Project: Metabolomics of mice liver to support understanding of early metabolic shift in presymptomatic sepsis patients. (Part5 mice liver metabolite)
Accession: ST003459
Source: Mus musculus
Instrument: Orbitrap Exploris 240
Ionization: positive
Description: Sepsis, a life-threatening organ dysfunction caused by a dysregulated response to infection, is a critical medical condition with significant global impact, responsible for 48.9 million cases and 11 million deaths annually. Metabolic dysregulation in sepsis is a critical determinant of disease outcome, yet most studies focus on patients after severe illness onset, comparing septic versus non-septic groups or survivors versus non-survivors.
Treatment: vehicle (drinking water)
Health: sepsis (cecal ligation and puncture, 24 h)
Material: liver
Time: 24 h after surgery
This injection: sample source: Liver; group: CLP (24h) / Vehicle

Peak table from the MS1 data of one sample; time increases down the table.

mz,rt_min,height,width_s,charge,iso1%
711.986,7.25,5.9e5,4,-,-
746.852,7.25,5.1e5,3,-,-
127.015,7.25,5.0e5,3,-,-
871.327,7.25,4.9e5,3,-,-
909.671,7.25,4.8e5,3,-,-
746.566,7.25,4.6e5,3,-,-
870.828,7.25,4.4e5,3,3,112
780.147,7.25,3.7e5,3,-,-
779.860,7.25,3.3e5,3,-,-
761.426,7.25,2.6e5,5,-,-
75.044,7.25,1.3e5,4,-,-
711.842,7.26,6.1e5,3,-,-
711.697,7.26,5.1e5,3,-,-
712.129,7.26,4.8e5,3,-,-
829.981,7.26,3.4e5,3,-,-
909.500,7.26,3.1e5,4,-,-
74.060,7.26,1.5e5,3,-,-
179.107,7.27,8.5e5,3,-,-
181.071,7.27,4.1e5,3,-,-
163.061,7.27,3.9e5,3,-,-
392.255,7.27,2.7e5,3,-,-
225.043,7.28,6.9e5,3,-,-
151.112,7.28,6.4e5,4,-,-
171.102,7.28,5.8e5,3,-,-
223.130,7.28,5.5e5,3,-,-
203.128,7.28,5.5e5,3,-,-
133.101,7.28,4.7e5,3,-,-
93.070,7.28,4.2e5,3,-,-
183.102,7.28,3.7e5,6,-,-
195.099,7.33,6.2e5,3,-,-
83.085,7.33,5.0e5,3,-,-
109.101,7.33,4.5e5,13,-,-
783.299,7.36,8.9e5,3,3,215
123.117,7.36,3.3e5,7,-,-
839.605,7.37,9.1e5,3,-,-
904.037,7.38,8.0e5,5,-,-
691.559,7.38,7.6e5,3,-,-
222.146,7.39,9.0e5,3,-,-
866.904,7.39,8.2e5,3,-,-
734.400,7.39,5.9e5,5,-,-
688.599,7.41,8.5e5,3,-,-
758.419,7.41,7.3e5,3,-,-
901.351,7.42,8.1e5,4,-,-
841.449,7.42,5.2e5,5,-,-
780.417,7.42,4.0e5,4,-,-
857.264,7.43,6.7e5,7,-,-
203.086,7.45,6.3e5,19,-,-
839.443,7.47,6.3e5,7,-,-
857.225,7.47,5.9e5,3,-,-
771.740,7.48,6.4e5,3,-,-
197.151,7.58,6.6e5,3,-,-
109.065,7.58,4.8e5,3,-,-
167.107,7.58,2.6e5,6,-,-
236.162,7.60,5.5e5,3,-,-
728.441,7.60,4.0e5,4,-,-
207.138,7.62,4.5e5,3,-,-
185.117,7.62,3.0e5,5,-,-
213.149,7.63,3.3e5,7,-,-
111.092,7.63,2.7e5,3,-,-
505.317,7.64,8.3e5,3,-,-
95.085,7.64,2.5e5,6,-,-
382.837,7.64,2.2e5,7,-,-
819.652,7.65,6.7e5,3,-,-
683.212,7.66,7.6e5,3,-,-
241.141,7.66,6.3e5,3,-,-
155.107,7.66,6.0e5,8,-,-
337.116,7.67,6.9e5,3,-,-
144.138,7.67,5.9e5,3,-,-
315.134,7.67,5.9e5,3,-,-
186.149,7.67,5.8e5,3,-,-
201.149,7.67,3.5e5,7,-,-
163.075,7.69,8.0e5,3,-,-
384.296,7.69,6.2e5,4,-,-
367.269,7.69,5.2e5,4,-,-
169.122,7.69,2.7e5,10,-,-
327.008,7.69,2.2e5,5,-,-
682.291,7.71,2.6e5,3,-,-
199.180,7.74,4.6e5,5,-,-
151.148,7.75,4.1e5,3,-,-
235.133,7.76,8.3e5,7,-,-
227.212,7.76,6.6e5,3,-,-
95.085,7.76,5.6e5,5,-,-
246.222,7.76,4.0e5,3,-,-
97.101,7.76,3.3e5,4,-,-
289.141,7.76,3.2e5,5,-,-
90.977,7.77,3.9e5,75,-,-
236.907,7.77,3.4e5,72,-,-
241.177,7.78,6.4e5,3,-,-
255.159,7.78,5.0e5,3,-,-
123.080,7.78,2.9e5,14,-,-
195.138,7.80,3.9e5,5,-,-
279.093,7.80,3.1e5,3,-,-
217.143,7.80,3.0e5,3,-,-
346.222,7.82,8.1e5,3,-,-
191.164,7.82,4.6e5,3,-,-
219.138,7.82,3.9e5,4,-,-
225.043,7.83,8.1e5,3,-,-
237.079,7.83,4.9e5,3,-,-
170.154,7.84,6.9e5,4,-,-
241.141,7.84,5.3e5,3,-,-
240.196,7.84,5.3e5,3,-,-
215.164,7.84,3.9e5,7,-,-
201.149,7.84,3.4e5,3,-,-
183.138,7.84,2.9e5,11,-,-
237.157,7.85,7.3e5,3,-,-
308.171,7.85,6.1e5,4,-,-
237.147,7.85,4.3e5,6,-,-
100.076,7.85,3.1e5,5,-,-
442.337,7.85,3.0e5,4,-,-
173.078,7.85,1.7e5,57,-,-
317.243,7.86,6.5e5,3,-,-
81.070,7.86,5.3e5,4,-,-
102.091,7.86,3.4e5,5,-,-
185.154,7.86,2.4e5,5,-,-
99.044,7.86,2.1e5,3,-,-
350.987,7.88,6.3e5,3,-,-
98.984,7.88,5.5e5,3,-,-
348.990,7.88,5.4e5,3,-,-
332.999,7.88,5.3e5,3,-,-
254.994,7.88,5.2e5,3,-,-
176.989,7.88,4.5e5,3,-,-
308.186,7.92,4.2e5,3,-,-
223.117,7.92,2.3e5,14,-,-
253.143,7.92,1.8e5,4,-,-
202.180,7.93,6.6e5,3,-,-
197.154,7.93,3.0e5,20,-,-
226.141,7.93,1.6e5,52,-,-
242.212,7.94,4.9e5,4,-,-
266.139,7.94,4.0e5,3,-,-
181.159,7.94,1.5e5,3,-,-
620.291,7.95,8.5e5,3,-,-
377.301,7.95,2.0e5,15,-,-
217.106,7.95,1.3e5,3,-,-
396.275,7.96,3.2e5,3,-,-
450.825,7.96,2.1e5,44,-,-
203.128,7.97,2.9e5,5,-,-
369.384,7.97,2.3e5,19,-,-
263.164,7.97,1.7e5,5,-,-
183.174,7.97,1.6e5,31,-,-
313.143,7.97,1.2e5,3,-,-
97.101,7.98,5.8e5,3,-,-
177.127,7.98,5.3e5,4,-,-
309.204,7.98,5.1e5,5,-,-
179.107,7.98,3.9e5,4,-,-
277.179,7.98,3.4e5,4,-,-
187.148,7.98,3.0e5,3,-,-
135.080,7.98,2.9e5,3,-,-
205.159,7.98,2.8e5,4,-,-
299.062,7.98,2.5e5,9,-,-
217.143,7.98,1.9e5,9,-,-
301.141,7.98,1.4e5,17,-,-
427.317,7.99,3.0e5,3,-,-
223.169,7.99,2.7e5,12,-,-
207.174,7.99,1.9e5,9,-,-
222.112,7.99,1.8e5,83,-,-
173.117,7.99,1.3e5,6,-,-
213.149,8.00,2.9e5,12,-,-
228.269,8.01,7.0e5,3,-,-
376.298,8.01,6.0e5,22,-,-
285.206,8.01,3.0e5,5,-,-
181.122,8.01,2.5e5,6,-,-
307.188,8.01,2.0e5,3,-,-
324.275,8.01,1.1e5,7,-,-
318.281,8.03,4.8e5,3,-,-
295.190,8.03,4.6e5,3,-,-
490.265,8.03,4.4e5,3,-,-
297.243,8.03,2.9e5,3,-,-
267.195,8.03,2.4e5,12,-,-
213.185,8.03,2.2e5,20,-,-
313.077,8.03,1.4e5,5,-,-
227.128,8.03,1.3e5,9,-,-
198.185,8.04,3.7e5,4,-,-
279.232,8.04,2.0e5,5,-,-
249.148,8.04,1.8e5,6,-,-
281.247,8.04,1.6e5,51,-,-
288.290,8.06,8.8e5,7,1,23
381.298,8.06,7.8e5,16,-,-
384.275,8.06,3.0e5,5,-,-
783.572,8.06,3.0e5,5,-,-
278.888,8.06,1.4e5,51,-,-
446.254,8.07,7.5e5,3,-,-
437.194,8.07,7.0e5,3,-,-
227.201,8.07,6.7e5,4,-,-
359.316,8.07,3.9e5,15,-,-
759.573,8.07,3.7e5,38,-,-
319.175,8.07,3.5e5,3,-,-
210.185,8.07,2.8e5,3,-,-
251.070,8.07,1.1e5,5,-,-
119.086,8.08,7.0e5,3,-,-
184.170,8.08,4.0e5,4,-,-
460.270,8.08,3.7e5,3,-,-
281.138,8.08,3.3e5,3,-,-
271.188,8.08,3.0e5,5,-,-
115.112,8.08,2.4e5,4,-,-
255.157,8.08,2.2e5,5,-,-
217.106,8.08,2.0e5,12,-,-
341.305,8.08,2.0e5,13,-,-
130.963,8.08,1.5e5,77,-,-
225.185,8.08,1.3e5,7,-,-
313.143,8.08,1.3e5,5,-,-
183.138,8.08,1.2e5,5,-,-
263.889,8.08,1.0e5,8,-,-
219.138,8.09,7.1e5,4,-,-
616.177,8.09,4.7e5,3,-,-
254.211,8.09,4.2e5,5,-,-
173.154,8.09,3.6e5,5,-,-
272.222,8.09,2.7e5,3,-,-
215.164,8.09,1.5e5,3,-,-
117.091,8.09,1.3e5,20,-,-
87.084,8.10,2.3e5,27,-,-
782.570,8.10,1.9e5,29,-,-
267.157,8.10,1.5e5,4,-,-
230.248,8.11,7.0e5,3,-,-
214.253,8.11,4.8e5,4,-,-
217.122,8.11,2.2e5,5,-,-
225.128,8.11,2.1e5,3,-,-
71.086,8.11,1.5e5,7,-,-
331.217,8.12,3.0e5,4,-,-
283.188,8.12,2.6e5,5,-,-
382.301,8.12,1.7e5,14,-,-
236.072,8.12,1.4e5,10,-,-
141.091,8.12,1.4e5,43,-,-
129.055,8.13,7.9e5,3,-,-
189.112,8.13,7.4e5,3,-,-
143.070,8.13,4.4e5,3,-,-
706.328,8.13,4.3e5,3,1,39
253.180,8.13,4.3e5,6,-,-
111.044,8.13,3.1e5,3,-,-
430.347,8.13,2.8e5,3,-,-
107.086,8.13,1.4e5,40,-,-
185.154,8.13,1.4e5,7,-,-
115.075,8.13,1.2e5,9,-,-
175.148,8.13,1.2e5,4,-,-
249.146,8.15,8.8e5,4,-,-
177.127,8.15,4.2e5,3,-,-
200.237,8.15,3.6e5,3,-,-
135.117,8.15,3.4e5,5,-,-
153.127,8.15,3.0e5,3,-,-
253.141,8.15,2.8e5,5,-,-
149.132,8.15,2.3e5,3,-,-
244.191,8.15,1.8e5,5,-,-
251.185,8.15,1.4e5,16,-,-
368.425,8.15,1.1e5,7,-,-
183.078,8.15,1.1e5,6,-,-
165.091,8.15,1.0e5,14,-,-
322.952,8.15,9.3e4,13,-,-
310.235,8.16,6.4e5,3,-,-
135.080,8.16,4.8e5,3,-,-
294.206,8.16,3.8e5,3,-,-
149.060,8.16,2.7e5,3,-,-
149.096,8.16,2.7e5,3,-,-
219.174,8.16,2.3e5,11,-,-
239.201,8.16,2.0e5,4,-,-
272.258,8.16,1.5e5,3,-,-
153.091,8.16,1.2e5,16,-,-
130.086,8.16,1.2e5,43,-,-
271.227,8.16,1.1e5,7,-,-
283.175,8.17,1.3e5,13,-,-
85.065,8.17,1.3e5,23,-,-
378.813,8.17,1.1e5,13,-,-
97.101,8.17,1.1e5,5,-,-
295.226,8.17,9.5e4,7,-,-
678.338,8.17,9.4e4,8,-,-
387.193,8.18,2.8e5,3,-,-
182.009,8.18,1.6e5,5,-,-
269.211,8.19,1.5e5,33,-,-
183.138,8.19,1.1e5,4,-,-
128.107,8.19,9.4e4,6,-,-
219.138,8.20,2.0e5,5,-,-
84.081,8.20,1.2e5,4,-,-
413.267,8.20,1.1e5,4,-,-
291.253,8.20,9.9e4,5,-,-
476.452,8.20,9.9e4,7,-,-
298.207,8.20,9.2e4,9,-,-
311.128,8.21,5.5e5,3,-,-
356.186,8.21,4.8e5,4,-,-
223.075,8.21,2.9e5,3,-,-
252.172,8.21,2.5e5,3,-,-
217.162,8.21,2.3e5,7,-,-
363.099,8.21,1.6e5,5,-,-
83.060,8.21,1.4e5,47,-,-
123.092,8.21,1.2e5,8,-,-
451.353,8.22,2.9e5,3,-,-
344.243,8.22,2.3e5,3,-,-
327.216,8.22,2.1e5,3,-,-
230.248,8.23,4.7e5,4,-,-
177.055,8.24,7.7e5,3,-,-
251.128,8.24,5.0e5,3,-,-
163.039,8.24,4.2e5,6,-,-
129.127,8.24,3.5e5,3,-,-
237.079,8.24,1.3e5,3,-,-
120.102,8.24,1.2e5,36,-,-
304.300,8.25,7.8e5,3,-,-
645.902,8.25,7.0e5,4,-,-
263.081,8.25,4.7e5,3,-,-
313.957,8.25,1.2e5,40,-,-
247.227,8.25,1.1e5,39,-,-
229.143,8.27,6.4e5,3,-,-
536.338,8.27,4.0e5,3,-,-
153.127,8.27,3.6e5,3,-,-
343.209,8.27,2.2e5,3,-,-
113.096,8.27,1.6e5,8,-,-
233.060,8.27,1.3e5,3,-,-
98.096,8.27,1.0e5,37,-,-
131.961,8.27,1.0e5,37,-,-
168.919,8.27,1.0e5,38,-,-
491.811,8.28,7.8e5,3,-,-
337.075,8.28,7.8e5,3,-,-
299.062,8.28,7.3e5,3,-,-
332.120,8.28,6.4e5,3,-,-
224.062,8.28,6.0e5,3,-,-
298.082,8.28,4.8e5,3,-,-
430.888,8.28,4.7e5,3,-,-
432.885,8.28,4.6e5,3,-,-
225.061,8.28,4.6e5,3,-,-
428.891,8.28,2.9e5,3,-,-
225.185,8.28,1.4e5,48,-,-
200.173,8.28,1.3e5,10,-,-
268.227,8.29,8.0e5,4,-,-
700.427,8.29,5.5e5,3,-,-
682.290,8.29,5.4e5,60,-,-
447.784,8.29,4.0e5,3,-,-
288.253,8.29,4.0e5,3,-,-
452.870,8.29,3.0e5,3,-,-
290.209,8.29,2.5e5,5,-,-
100.112,8.29,1.3e5,37,-,-
656.401,8.30,5.1e5,3,-,-
698.264,8.30,2.4e5,56,-,-
568.348,8.30,2.2e5,3,-,-
243.195,8.30,2.0e5,12,-,-
115.075,8.30,1.2e5,29,-,-
711.440,8.31,3.1e5,3,-,-
194.116,8.31,2.0e5,58,-,-
733.452,8.31,1.6e5,7,-,-
207.174,8.31,1.4e5,16,-,-
325.201,8.32,6.0e5,3,-,-
689.427,8.32,5.1e5,4,2,80
185.154,8.32,4.3e5,3,-,-
167.143,8.32,3.4e5,3,-,-
87.077,8.32,2.4e5,40,-,-
149.132,8.32,2.0e5,5,-,-
725.522,8.32,1.2e5,5,-,-
315.289,8.32,9.8e4,8,-,-
337.271,8.33,3.6e5,12,-,-
267.157,8.33,2.3e5,3,-,-
279.195,8.33,2.3e5,3,-,-
179.107,8.33,1.1e5,28,-,-
285.206,8.33,9.4e4,5,-,-
135.117,8.34,4.9e5,4,-,-
237.185,8.34,2.6e5,9,-,-
685.436,8.34,1.4e5,44,-,-
244.227,8.34,1.3e5,7,-,-
183.078,8.34,1.1e5,28,-,-
310.201,8.35,6.9e5,3,-,-
964.584,8.35,3.5e5,3,-,-
315.157,8.35,3.1e5,3,-,-
304.175,8.35,1.6e5,78,-,-
121.101,8.35,1.5e5,29,-,-
174.128,8.35,1.3e5,61,-,-
236.072,8.35,1.3e5,28,-,-
97.065,8.35,1.2e5,22,-,-
128.107,8.35,1.1e5,28,-,-
137.096,8.35,8.9e4,18,-,-
876.532,8.36,8.3e5,3,1,55
920.557,8.36,5.6e5,3,1,48
221.117,8.36,4.7e5,4,-,-
272.258,8.36,3.2e5,4,-,-
475.449,8.36,2.7e5,58,-,-
307.248,8.36,2.4e5,5,-,-
277.180,8.36,2.3e5,5,-,-
244.191,8.36,8.5e4,7,-,-
175.096,8.37,8.1e5,3,-,-
403.256,8.37,6.0e5,3,2,61
101.023,8.37,4.7e5,3,-,-
119.034,8.37,4.4e5,3,-,-
392.243,8.37,2.6e5,3,-,-
416.756,8.37,2.5e5,3,-,-
460.781,8.37,2.3e5,5,-,-
115.039,8.37,1.9e5,8,-,-
157.086,8.37,1.8e5,3,-,-
394.743,8.37,1.7e5,3,-,-
480.296,8.38,6.1e5,3,-,-
211.169,8.38,4.3e5,9,-,-
436.269,8.38,3.7e5,3,-,-
269.173,8.38,3.3e5,3,-,-
358.222,8.38,1.4e5,3,-,-
295.226,8.38,1.3e5,27,-,-
301.141,8.38,1.2e5,30,-,-
285.242,8.38,1.1e5,27,-,-
282.883,8.38,1.0e5,28,-,-
297.204,8.41,5.7e5,72,-,-
367.257,8.41,3.9e5,3,-,-
97.101,8.41,8.9e4,17,-,-
189.978,8.41,7.5e4,6,-,-
366.865,8.42,8.9e4,23,-,-
330.227,8.43,3.1e5,3,-,-
86.060,8.43,2.3e5,4,-,-
216.196,8.43,1.6e5,3,-,-
104.071,8.43,1.4e5,3,-,-
176.972,8.43,1.2e5,45,-,-
